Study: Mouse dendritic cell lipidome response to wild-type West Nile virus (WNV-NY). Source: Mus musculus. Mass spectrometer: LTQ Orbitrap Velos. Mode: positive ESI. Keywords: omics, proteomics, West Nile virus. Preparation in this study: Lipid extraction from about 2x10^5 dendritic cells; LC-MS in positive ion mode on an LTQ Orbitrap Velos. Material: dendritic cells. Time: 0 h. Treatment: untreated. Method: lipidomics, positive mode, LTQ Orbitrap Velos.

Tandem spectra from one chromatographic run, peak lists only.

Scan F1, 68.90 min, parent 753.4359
339.975  239
361.428  435
379.387  999
479.560  30
480.449  51
612.461  34
723.309  37
734.739  65
735.748  257
736.562  400

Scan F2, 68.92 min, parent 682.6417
227.189  168
255.259  190
283.241  160
409.442  170
437.480  226
465.445  360
479.547  216
493.482  454
664.668  540
665.566  999

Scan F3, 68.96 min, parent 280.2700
95.087  61
109.102  68
123.118  53
128.108  43
149.134  43
165.166  53
179.182  42
245.229  348
263.240  551
280.267  999

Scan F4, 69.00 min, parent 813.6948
183.985  999
633.785  23
638.693  22
795.673  393
796.806  34

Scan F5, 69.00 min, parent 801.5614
116.969  46
122.067  22
184.075  999
185.079  130
186.080  30
195.038  147
219.176  135
282.281  36
334.914  22
512.514  23

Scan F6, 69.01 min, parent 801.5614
184.017  72
203.183  79
219.139  999
560.342  35
672.375  30
728.068  32
728.709  70
782.863  56
783.984  262
784.648  177

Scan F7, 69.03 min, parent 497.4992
407.460  24
425.399  228
479.546  999
480.552  99

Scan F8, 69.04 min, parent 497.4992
424.806  30
425.471  200
479.516  999
480.468  141

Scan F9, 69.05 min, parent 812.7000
525.379  129
539.488  132
632.643  190
637.617  128
651.601  134
665.613  139
679.646  141
749.732  122
794.664  999
795.679  355

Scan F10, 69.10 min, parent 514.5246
245.244  103
329.410  99
388.471  89
429.485  97
437.758  91
439.316  103
451.714  96
478.833  275
496.493  999
497.444  868

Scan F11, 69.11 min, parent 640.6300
199.117  241
227.211  114
423.502  64
451.466  228
465.508  142
479.521  999
493.546  115
584.414  65
622.669  727
623.614  258

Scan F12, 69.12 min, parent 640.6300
199.096  240
227.270  69
451.429  207
465.470  157
479.491  999
493.531  125
507.482  89
622.633  596
623.527  334
640.633  91

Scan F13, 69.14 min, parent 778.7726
479.516  54
497.145  26
507.655  44
654.573  53
731.612  59
733.887  33
743.018  164
743.682  999
760.791  350
761.738  732

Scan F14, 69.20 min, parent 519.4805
241.299  50
281.257  191
417.434  54
447.505  157
465.569  91
477.584  46
483.551  127
500.535  56
501.597  999
502.491  204

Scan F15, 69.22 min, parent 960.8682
259.314  108
309.335  221
437.499  67
507.702  83
665.459  91
689.807  96
925.319  157
925.964  594
942.993  367
943.875  999

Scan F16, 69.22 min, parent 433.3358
95.087  223
97.102  149
98.985  951
109.102  190
147.118  770
149.025  721
223.054  137
245.000  999
321.032  290
377.096  364

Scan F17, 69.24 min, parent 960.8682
309.206  164
479.378  61
639.536  50
754.692  61
886.954  53
900.868  86
904.729  50
925.807  467
942.942  270
943.857  999

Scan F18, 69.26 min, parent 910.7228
451.463  636
469.401  419
479.532  311
497.368  253
665.689  289
701.449  261
749.763  231
777.822  234
892.874  999
893.772  559

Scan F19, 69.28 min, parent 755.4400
340.042  281
341.157  162
342.056  130
379.382  999
380.389  556
454.442  74
735.832  151
736.917  150
737.747  309
738.570  764

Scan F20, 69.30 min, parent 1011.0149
479.434  112
899.612  122
951.868  108
953.706  153
954.756  102
955.682  999
965.369  480
976.139  297
993.000  428
993.915  312

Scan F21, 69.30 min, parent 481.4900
95.087  221
96.090  90
97.102  163
109.102  161
110.106  89
111.118  106
123.118  91
426.443  283
427.446  547
481.496  999

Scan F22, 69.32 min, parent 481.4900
388.417  33
389.472  36
390.452  29
406.461  163
407.451  131
408.456  32
409.432  33
425.522  144
426.479  999
427.449  791

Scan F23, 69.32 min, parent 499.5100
99.888  45
121.102  50
123.047  43
135.988  47
261.185  59
367.147  75
387.119  203
443.181  999
444.185  262
499.506  158

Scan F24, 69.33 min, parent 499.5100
391.417  25
426.484  38
443.219  218
444.272  88
481.525  999
482.503  96

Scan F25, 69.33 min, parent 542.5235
95.087  999
97.103  759
109.102  627
243.020  563
313.121  410
366.900  516
377.288  503
377.663  442
416.676  507
496.144  411

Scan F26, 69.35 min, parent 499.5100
425.457  26
426.523  31
427.387  155
443.196  240
444.223  104
481.536  999

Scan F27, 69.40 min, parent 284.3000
136.178  31
158.122  193
170.147  47
186.129  36
199.223  27
248.270  217
249.271  547
256.243  122
266.278  406
267.283  999

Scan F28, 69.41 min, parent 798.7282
115.076  34
129.093  23
143.108  44
157.124  33
184.075  999
423.423  115
437.441  35
451.459  36
747.519  76
780.776  27

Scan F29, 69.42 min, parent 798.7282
413.359  706
423.441  865
465.509  302
693.718  574
721.827  494
735.815  317
763.647  315
765.582  510
780.895  817
781.758  999

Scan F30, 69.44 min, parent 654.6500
241.189  391
255.227  102
269.215  237
423.443  401
437.480  148
451.490  999
465.519  172
479.581  329
636.652  532
637.461  827

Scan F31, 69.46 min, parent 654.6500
213.089  105
241.183  356
269.218  165
423.413  273
437.500  194
451.479  999
465.462  236
479.496  479
636.610  548
637.472  810

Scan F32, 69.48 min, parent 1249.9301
669.618  483
702.441  735
809.709  787
959.590  620
982.605  738
994.420  574
1089.007  471
1214.630  550
1219.377  545
1232.356  999

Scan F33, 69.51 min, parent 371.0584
194.973  220
203.051  21
259.244  39
268.914  39
294.947  102
299.235  47
310.980  84
328.974  999
353.086  179
355.070  64

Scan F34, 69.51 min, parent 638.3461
283.266  38
311.299  31
337.026  28
393.091  92
394.095  72
470.125  22
525.186  94
526.189  291
581.248  143
582.252  999

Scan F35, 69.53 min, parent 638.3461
526.335  25
581.286  143
582.309  999
583.144  32
619.680  27
620.953  112
621.572  135

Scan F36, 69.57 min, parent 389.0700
95.087  999
109.102  848
119.087  192
121.102  206
123.118  411
135.118  178
137.134  258
151.150  180
312.089  291
371.367  180

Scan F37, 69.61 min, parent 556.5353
241.282  140
283.258  132
297.341  175
325.363  199
353.428  312
448.517  292
500.468  348
520.694  329
538.641  471
539.510  999

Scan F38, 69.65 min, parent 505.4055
95.087  999
97.103  796
108.045  322
109.102  855
111.118  412
123.118  331
159.208  236
240.848  263
376.170  276
455.484  296

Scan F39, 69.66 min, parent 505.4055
365.681  79
431.453  91
433.453  200
445.352  75
459.517  116
469.426  87
477.565  71
478.572  78
487.523  999
488.365  736

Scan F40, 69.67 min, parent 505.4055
125.159  62
151.122  50
235.293  49
393.384  49
433.485  181
449.550  75
459.520  127
477.660  46
487.438  999
488.382  929

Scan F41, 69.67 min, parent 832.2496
149.046  322
221.087  341
225.045  205
239.097  298
281.054  221
285.013  226
299.065  542
355.074  999
359.032  294
415.041  249

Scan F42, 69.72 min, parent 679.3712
227.098  36
248.264  24
479.363  32
507.570  999
605.489  27
607.672  43
619.505  63
660.866  108
661.677  260
662.522  107

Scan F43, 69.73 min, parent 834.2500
149.046  626
221.087  524
225.045  339
239.098  479
285.013  334
299.065  799
355.074  999
356.075  510
357.072  728
359.032  343

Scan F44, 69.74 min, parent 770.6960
99.978  38
115.076  59
164.925  43
184.075  999
188.963  41
226.111  46
382.241  41
593.563  43
686.967  42
770.707  55

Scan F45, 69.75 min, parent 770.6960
329.256  229
451.512  371
479.521  684
507.724  230
629.654  639
710.465  188
711.599  190
735.684  285
752.768  766
753.695  999

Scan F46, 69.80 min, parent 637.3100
393.091  68
525.185  189
581.249  999
637.311  340

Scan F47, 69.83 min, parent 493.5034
95.087  117
97.102  117
109.102  97
111.118  73
123.118  70
135.118  31
137.134  38
139.113  38
439.456  411
493.503  999

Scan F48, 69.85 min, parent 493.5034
401.443  47
403.433  53
419.450  198
421.457  73
439.438  999
440.061  36
448.347  28
475.500  20

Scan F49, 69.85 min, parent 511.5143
97.102  999
150.836  468
210.123  429
223.053  610
224.057  607
225.059  558
255.254  583
283.286  579
385.334  548
455.133  581

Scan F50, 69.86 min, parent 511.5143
439.462  229
455.232  58
493.544  999
494.527  73

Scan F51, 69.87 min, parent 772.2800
149.046  480
167.057  226
184.075  672
221.086  999
225.045  688
239.097  828
281.054  229
295.106  540
299.065  527
369.126  327

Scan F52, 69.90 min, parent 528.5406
95.087  380
141.922  267
267.166  277
273.153  264
283.161  333
394.082  259
396.236  311
510.510  999

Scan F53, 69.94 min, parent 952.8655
423.395  426
693.729  420
707.646  454
735.651  559
791.715  518
875.800  423
889.946  599
917.858  487
934.798  575
935.735  999

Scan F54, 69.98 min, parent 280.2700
95.087  66
109.102  68
114.093  44
123.118  51
128.108  42
165.166  55
179.181  42
245.229  334
263.240  577
280.267  999

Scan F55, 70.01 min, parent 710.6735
255.193  263
283.262  278
311.273  264
437.465  386
451.539  307
465.469  482
493.489  622
521.493  281
693.014  704
693.688  999

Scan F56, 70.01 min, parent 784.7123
125.001  23
133.087  34
170.077  26
184.075  999
195.038  29
309.282  99
449.681  22
479.488  23
722.050  24
722.415  24

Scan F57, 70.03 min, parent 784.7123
184.076  201
343.227  175
479.501  277
483.433  185
507.576  125
707.645  189
725.282  219
749.779  205
766.713  352
767.620  999

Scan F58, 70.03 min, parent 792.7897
95.086  144
97.103  98
109.102  73
125.001  61
184.075  999
185.078  139
186.081  70
264.271  558
282.280  80
567.210  61

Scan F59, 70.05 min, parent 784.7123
184.087  634
343.219  330
423.449  228
479.483  393
483.439  238
511.408  285
579.614  227
749.744  334
766.816  990
767.655  999

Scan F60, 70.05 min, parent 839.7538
97.103  35
184.075  486
299.027  41
521.264  81
522.267  145
550.297  73
761.514  32
762.516  376
773.554  35
774.551  999

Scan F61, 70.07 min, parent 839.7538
566.627  39
761.650  52
762.577  434
774.642  41
791.605  59
792.604  999
821.051  30
821.788  110
822.707  409
823.457  29

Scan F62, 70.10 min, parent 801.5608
95.088  52
150.142  39
184.075  447
219.176  999
274.247  36
290.869  38
404.747  38
446.172  44
644.171  35
694.476  39

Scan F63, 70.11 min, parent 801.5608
183.990  53
203.162  60
219.120  999
560.066  31
727.071  21
728.445  107
782.905  47
784.209  356

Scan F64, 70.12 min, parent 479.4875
387.462  43
389.474  41
405.437  188
425.477  999
461.407  31

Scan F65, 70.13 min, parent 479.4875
387.444  40
389.470  45
405.474  166
407.443  76
425.488  999
426.370  22
461.456  40

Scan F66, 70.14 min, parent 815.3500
184.012  999
185.065  151
186.079  28
194.935  190
550.611  32
780.683  31
786.715  22
796.805  228
797.741  147
798.742  22

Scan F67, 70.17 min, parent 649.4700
347.263  52
348.248  55
385.304  72
386.315  104
441.424  466
442.355  999
443.315  141
591.605  52
592.506  409
593.480  86

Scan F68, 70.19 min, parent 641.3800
194.979  747
283.329  166
389.321  131
508.596  212
536.652  252
583.548  115
585.469  150
622.741  224
623.621  999
624.559  275

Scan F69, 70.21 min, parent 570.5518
255.201  358
297.246  568
311.316  351
325.305  315
339.300  341
353.327  306
462.507  507
534.569  591
552.406  396
553.483  999

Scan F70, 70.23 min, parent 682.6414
241.190  158
269.321  158
297.304  188
311.354  253
395.241  149
409.496  161
451.484  237
637.429  179
664.664  714
665.620  999

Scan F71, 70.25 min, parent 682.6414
241.176  232
269.257  195
311.295  323
325.358  226
398.411  225
423.464  289
451.415  443
479.526  517
664.744  999
665.739  788

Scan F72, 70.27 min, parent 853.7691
411.441  125
580.800  112
678.691  145
748.483  108
776.805  128
790.746  142
818.781  133
835.114  159
835.913  367
836.729  999

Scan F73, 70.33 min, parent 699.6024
269.285  60
357.287  453
375.288  131
385.378  27
429.321  999
429.974  64
447.405  24
681.005  52
681.692  438
682.658  41

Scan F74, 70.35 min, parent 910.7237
413.448  194
451.553  407
507.558  208
707.730  201
735.715  189
763.829  240
833.673  222
847.770  313
892.808  999
893.825  434

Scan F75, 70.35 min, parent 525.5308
95.086  219
97.102  300
141.071  166
227.049  181
239.049  669
268.302  211
296.334  201
337.026  302
413.058  263
469.122  999

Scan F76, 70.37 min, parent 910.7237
479.565  456
507.616  266
535.572  165
609.633  343
657.167  162
847.839  430
848.932  228
875.817  281
892.895  999
893.919  507

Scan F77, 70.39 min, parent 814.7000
184.025  999
184.986  124
550.620  39
609.478  41
756.439  44
763.607  29
779.758  94
795.872  63
796.794  393
797.730  98

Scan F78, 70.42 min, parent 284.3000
129.150  29
158.131  105
192.185  36
200.180  28
247.277  63
248.211  184
249.214  429
256.216  116
266.256  476
267.249  999

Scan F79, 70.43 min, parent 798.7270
93.991  71
128.998  77
184.075  999
322.993  76
451.461  132
479.140  66
479.490  140
570.390  73
684.701  68
747.515  435

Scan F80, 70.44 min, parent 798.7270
357.333  349
451.499  245
479.559  544
525.588  357
721.683  251
735.731  277
763.745  407
765.547  649
780.942  999
781.707  998

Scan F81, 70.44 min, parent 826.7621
115.076  591
143.108  306
157.124  286
171.139  173
184.075  999
185.155  184
199.172  196
423.424  681
437.439  249
451.455  736

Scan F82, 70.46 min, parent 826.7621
413.361  566
423.445  581
441.400  423
451.482  999
479.657  550
749.776  667
763.714  466
791.657  412
809.178  619
809.827  687

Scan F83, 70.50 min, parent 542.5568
97.102  410
174.150  309
243.018  632
248.169  325
317.998  399
411.802  371
498.038  372
504.393  339
507.346  444
524.531  999

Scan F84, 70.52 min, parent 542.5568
465.515  103
482.970  75
495.512  90
500.433  69
506.793  135
507.445  242
524.495  556
525.416  864
526.212  105
542.557  999

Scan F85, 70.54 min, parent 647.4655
347.170  82
385.228  107
441.310  999
442.316  149
591.472  306
592.424  60

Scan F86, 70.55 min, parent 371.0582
160.939  28
194.949  235
237.090  21
259.142  43
268.901  39
294.963  112
311.002  76
328.990  999
353.006  170
355.086  84

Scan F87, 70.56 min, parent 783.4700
341.127  128
342.079  214
389.446  607
391.472  239
407.458  999
408.433  521
538.711  122
765.056  165
765.832  302
766.584  561

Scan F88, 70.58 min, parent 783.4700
340.034  353
341.054  109
341.942  434
389.436  816
390.417  457
408.438  891
643.498  86
764.939  324
765.885  903
766.623  999

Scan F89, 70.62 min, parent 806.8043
128.108  188
152.008  275
184.075  618
195.038  428
219.177  219
241.160  156
370.178  999
371.051  224
588.345  546
589.349  271

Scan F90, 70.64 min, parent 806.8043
370.149  253
371.093  90
507.534  234
535.532  155
588.459  591
734.642  98
771.710  447
788.861  364
789.834  999
790.644  187

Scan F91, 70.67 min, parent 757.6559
195.140  103
281.096  171
503.298  97
505.366  118
698.926  160
699.739  621
711.704  133
721.774  209
739.740  999
740.854  309

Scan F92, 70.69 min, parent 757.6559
281.087  121
333.327  95
429.214  100
503.066  172
505.424  102
685.687  210
699.642  574
721.843  104
739.627  999
740.739  223

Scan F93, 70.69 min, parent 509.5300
95.087  63
97.102  58
109.102  54
111.118  43
123.118  38
223.054  60
453.129  58
454.475  279
455.478  228
509.527  999

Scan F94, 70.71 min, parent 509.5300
416.506  42
418.501  29
434.507  190
435.507  43
453.448  239
454.540  999
455.491  223

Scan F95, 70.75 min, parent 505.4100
91.070  317
95.087  999
97.102  717
108.046  361
109.102  421
123.118  308
155.080  337
214.780  300
433.368  422
440.794  345

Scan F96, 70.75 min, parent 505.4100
431.447  101
433.442  176
445.658  147
449.455  59
451.553  88
459.724  68
469.475  81
471.440  46
487.512  961
488.381  999

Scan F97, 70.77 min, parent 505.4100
365.398  39
431.405  52
433.496  165
445.411  47
451.481  75
459.466  59
469.427  160
487.506  999
488.312  676
489.042  46

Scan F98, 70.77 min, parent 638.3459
283.266  24
311.299  29
337.026  40
338.030  22
393.091  84
394.094  76
525.186  85
526.189  265
581.248  127
582.252  999

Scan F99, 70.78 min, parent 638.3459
526.230  36
581.270  167
582.304  999
583.258  34
620.754  65
621.470  143

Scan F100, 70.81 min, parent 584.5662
269.281  455
283.314  517
297.233  411
311.241  634
325.393  457
339.253  599
353.267  485
367.348  589
566.638  456
567.518  999
